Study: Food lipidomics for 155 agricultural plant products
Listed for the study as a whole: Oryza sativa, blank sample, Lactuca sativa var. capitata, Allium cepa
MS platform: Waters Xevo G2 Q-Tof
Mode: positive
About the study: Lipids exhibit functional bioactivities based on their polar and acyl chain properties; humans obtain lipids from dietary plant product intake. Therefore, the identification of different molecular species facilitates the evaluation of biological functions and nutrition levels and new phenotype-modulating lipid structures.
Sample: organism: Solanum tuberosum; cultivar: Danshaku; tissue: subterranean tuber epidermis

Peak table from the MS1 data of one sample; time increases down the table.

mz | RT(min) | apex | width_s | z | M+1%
171.137 | 5.61 | 6.9e2 | 4 | - | -
783.564 | 5.61 | 5.6e2 | 12 | - | -
640.583 | 5.61 | 5.0e2 | 4 | - | -
695.472 | 5.61 | 3.5e2 | 3 | - | -
671.645 | 5.62 | 6.9e2 | 3 | - | -
884.719 | 5.62 | 6.8e2 | 3 | - | -
830.700 | 5.62 | 4.1e2 | 4 | 1 | 67
251.131 | 5.62 | 3.3e2 | 3 | - | -
869.716 | 5.63 | 7.0e2 | 4 | 1 | 61
876.615 | 5.63 | 4.5e2 | 7 | - | -
651.654 | 5.63 | 4.5e2 | 5 | - | -
1020.772 | 5.63 | 3.9e2 | 4 | - | -
927.740 | 5.63 | 3.8e2 | 5 | - | -
815.627 | 5.63 | 3.8e2 | 3 | - | -
647.509 | 5.63 | 3.0e2 | 4 | - | -
718.532 | 5.63 | 2.8e2 | 5 | - | -
787.589 | 5.64 | 7.6e2 | 6 | - | -
925.727 | 5.64 | 7.0e2 | 6 | 1 | 71
858.714 | 5.64 | 6.2e2 | 5 | - | -
874.655 | 5.64 | 4.4e2 | 9 | - | -
928.732 | 5.65 | 7.1e2 | 6 | - | -
757.558 | 5.65 | 6.9e2 | 5 | - | -
946.563 | 5.65 | 5.7e2 | 4 | - | -
943.572 | 5.65 | 4.7e2 | 6 | - | -
926.712 | 5.65 | 4.0e2 | 9 | - | -
338.348 | 5.65 | 2.9e2 | 6 | - | -
882.714 | 5.65 | 7.0e2 | 9 | 1 | 71
630.502 | 5.65 | 5.1e2 | 5 | - | -
945.549 | 5.65 | 4.5e2 | 7 | - | -
147.927 | 5.65 | 2.5e2 | 5 | - | -
837.664 | 5.67 | 5.1e2 | 3 | - | -
426.303 | 5.67 | 3.5e2 | 4 | - | -
970.777 | 5.67 | 2.6e2 | 6 | - | -
717.539 | 5.67 | 2.6e2 | 10 | - | -
704.616 | 5.68 | 7.3e2 | 5 | - | -
1045.785 | 5.68 | 6.8e2 | 7 | - | -
910.700 | 5.68 | 5.8e2 | 3 | - | -
142.122 | 5.68 | 3.6e2 | 6 | - | -
784.578 | 5.68 | 3.5e2 | 8 | - | -
617.490 | 5.68 | 2.9e2 | 6 | - | -
780.559 | 5.70 | 1.0e3 | 4 | - | -
896.713 | 5.70 | 7.7e2 | 9 | - | -
995.791 | 5.70 | 5.5e2 | 6 | 1 | 48
381.347 | 5.70 | 3.2e2 | 5 | - | -
149.931 | 5.70 | 3.1e2 | 5 | - | -
634.519 | 5.70 | 2.7e2 | 6 | - | -
128.107 | 5.71 | 3.9e2 | 5 | - | -
996.780 | 5.71 | 3.8e2 | 5 | - | -
924.739 | 5.71 | 3.3e2 | 9 | - | -
167.034 | 5.71 | 3.1e2 | 15 | - | -
858.629 | 5.71 | 3.0e2 | 7 | - | -
604.533 | 5.73 | 9.4e2 | 7 | - | -
590.512 | 5.73 | 7.0e2 | 4 | - | -
845.668 | 5.73 | 5.7e2 | 5 | - | -
562.485 | 5.73 | 5.3e2 | 5 | - | -
605.522 | 5.73 | 3.0e2 | 5 | - | -
673.469 | 5.73 | 2.6e2 | 7 | - | -
788.608 | 5.73 | 2.4e2 | 7 | - | -
715.509 | 5.74 | 6.7e2 | 5 | - | -
740.657 | 5.74 | 3.7e2 | 6 | - | -
644.612 | 5.74 | 3.2e2 | 3 | - | -
1076.774 | 5.74 | 3.1e2 | 2 | - | -
572.553 | 5.75 | 4.0e2 | 2 | - | -
1073.818 | 5.75 | 4.0e2 | 3 | - | -
910.685 | 5.75 | 3.3e2 | 2 | - | -
279.163 | 5.75 | 3.2e2 | 3 | - | -
1076.727 | 5.75 | 2.9e2 | 3 | - | -
886.637 | 5.75 | 2.7e2 | 2 | - | -
727.676 | 5.75 | 2.6e2 | 3 | - | -
706.622 | 5.75 | 2.5e2 | 3 | - | -
665.598 | 5.75 | 6.7e2 | 4 | - | -
712.496 | 5.75 | 5.9e2 | 2 | - | -
427.378 | 5.75 | 5.5e2 | 2 | 1 | 40
787.602 | 5.75 | 3.8e2 | 14 | - | -
301.217 | 5.75 | 3.5e2 | 2 | - | -
864.653 | 5.75 | 3.4e2 | 7 | - | -
756.553 | 5.76 | 8.4e2 | 20 | - | -
392.283 | 5.76 | 5.4e2 | 4 | - | -
713.498 | 5.76 | 5.3e2 | 1 | - | -
818.683 | 5.76 | 6.9e2 | 1 | - | -
857.727 | 5.76 | 5.5e2 | 1 | - | -
760.580 | 5.76 | 3.3e2 | 7 | - | -
927.734 | 5.76 | 2.9e2 | 1 | - | -
784.598 | 5.76 | 2.8e2 | 4 | - | -
1074.807 | 5.77 | 2.6e2 | 8 | - | -
1072.813 | 5.77 | 9.0e2 | 5 | - | -
190.956 | 5.77 | 8.1e2 | 2 | - | -
1076.752 | 5.77 | 6.1e2 | 1 | - | -
1075.732 | 5.77 | 5.7e2 | 2 | - | -
149.933 | 5.77 | 5.5e2 | 9 | - | -
895.709 | 5.77 | 5.3e2 | 4 | - | -
726.664 | 5.77 | 4.8e2 | 8 | - | -
697.483 | 5.77 | 4.6e2 | 1 | - | -
887.653 | 5.77 | 4.3e2 | 7 | - | -
928.744 | 5.77 | 4.0e2 | 4 | 1 | 46
139.124 | 5.77 | 3.5e2 | 6 | - | -
129.103 | 5.77 | 3.3e2 | 8 | - | -
338.345 | 5.77 | 3.1e2 | 4 | - | -
1048.780 | 5.78 | 8.1e2 | 8 | - | -
188.958 | 5.78 | 7.4e2 | 3 | - | -
